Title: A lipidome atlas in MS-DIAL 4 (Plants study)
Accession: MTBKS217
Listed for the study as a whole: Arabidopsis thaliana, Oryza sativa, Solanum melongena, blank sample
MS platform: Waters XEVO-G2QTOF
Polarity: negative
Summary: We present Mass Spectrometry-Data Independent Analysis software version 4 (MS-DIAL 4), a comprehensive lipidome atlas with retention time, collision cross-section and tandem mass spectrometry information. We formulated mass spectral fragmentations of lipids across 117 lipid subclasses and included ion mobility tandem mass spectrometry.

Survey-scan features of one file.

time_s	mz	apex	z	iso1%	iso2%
720	125.0364	2.4e2	-	-	-
720	187.9431	4.9e2	-	-	-
720	199.8010	2.9e2	-	-	-
720	221.8417	2.7e2	-	-	-
720	130.9943	2.4e2	-	-	-
720	142.8803	5.5e2	-	-	-
721	231.9329	6.1e2	-	-	-
721	124.0536	4.6e2	-	-	-
721	144.8823	4.1e2	-	-	-
721	195.8092	3.1e2	-	-	-
721	150.0676	3.0e2	-	-	-
721	162.8947	2.9e2	-	-	-
721	159.9728	2.6e2	-	-	-
721	320.7095	2.4e2	-	-	-
722	693.4497	5.1e2	-	-	-
722	197.8060	3.5e2	-	-	-
722	160.8912	3.2e2	-	-	-
722	124.0501	3.5e2	-	-	-
723	112.9995	4.1e2	-	-	-
723	320.7215	3.0e2	-	-	-
723	696.4681	4.0e2	-	-	-
723	485.2849	3.1e2	-	-	-
723	134.0342	2.8e2	-	-	-
724	137.0105	2.8e2	-	-	-
724	245.9486	2.5e2	-	-	-
724	282.9164	2.4e2	-	-	-
724	101.9307	3.5e2	-	-	-
724	142.8823	5.8e2	-	-	-
724	243.9473	2.7e2	-	-	-
724	111.0206	3.0e2	-	-	-
725	707.4501	3.9e2	-	-	-
725	144.8789	7.0e2	-	-	-
725	106.0409	4.5e2	-	-	-
726	162.8909	2.5e2	-	-	-
726	231.9310	4.5e2	-	-	-
726	672.4688	4.5e2	-	-	-
726	146.9647	4.2e2	-	-	-
727	226.8986	3.0e2	-	-	-
727	320.7157	2.5e2	-	-	-
727	124.0516	5.9e2	-	-	-
727	255.8273	3.3e2	-	-	-
727	162.8946	3.0e2	-	-	-
727	139.0513	2.5e2	-	-	-
727	127.0500	3.1e2	-	-	-
727	142.8883	2.4e2	-	-	-
727	136.0521	5.8e2	-	-	-
727	110.0385	5.0e2	-	-	-
727	134.0375	3.3e2	-	-	-
727	112.9969	3.0e2	-	-	-
728	195.8108	2.8e2	-	-	-
728	670.4544	2.7e2	-	-	-
728	120.0558	4.8e2	-	-	-
728	671.4585	4.5e2	-	-	-
728	377.2738	2.6e2	-	-	-
728	322.7165	2.5e2	-	-	-
729	124.0525	5.4e2	-	-	-
729	695.4626	7.7e2	-	-	-
729	148.0499	3.6e2	-	-	-
729	219.8435	2.7e2	-	-	-
729	120.0540	2.6e2	-	-	-
730	673.4778	3.4e2	-	-	-
730	112.9990	3.0e2	-	-	-
730	231.9298	4.0e2	-	-	-
730	696.4628	3.1e2	-	-	-
731	159.9753	6.5e2	-	-	-
731	134.0354	3.1e2	-	-	-
731	110.0396	3.4e2	-	-	-
731	669.4556	4.8e2	-	-	-
731	243.9515	2.9e2	-	-	-
732	672.4659	3.6e2	-	-	-
732	148.0546	3.3e2	-	-	-
732	124.0507	5.2e2	-	-	-
732	123.0548	4.0e2	-	-	-
732	697.4761	3.1e2	-	-	-
732	694.4568	2.5e2	-	-	-
733	693.4387	3.3e2	-	-	-
733	322.7157	3.0e2	-	-	-
733	195.8156	2.6e2	-	-	-
733	695.4636	7.7e2	-	-	-
734	231.9285	4.6e2	-	-	-
734	146.9675	3.8e2	-	-	-
734	219.8454	3.3e2	-	-	-
734	134.0355	3.0e2	-	-	-
734	255.8233	2.5e2	-	-	-
734	124.0531	5.9e2	-	-	-
734	696.4726	3.9e2	-	-	-
734	125.0367	2.5e2	-	-	-
735	101.9357	3.9e2	-	-	-
735	111.0166	2.6e2	-	-	-
735	322.7150	3.5e2	-	-	-
736	148.0486	3.5e2	-	-	-
736	127.0527	2.6e2	-	-	-
736	150.0708	4.6e2	-	-	-
736	195.8105	3.3e2	-	-	-
736	697.4882	3.4e2	-	-	-
736	257.8154	2.4e2	-	-	-
736	106.0428	5.6e2	-	-	-
736	320.7185	3.3e2	-	-	-
737	697.4741	3.8e2	-	-	-
737	144.8774	3.7e2	-	-	-
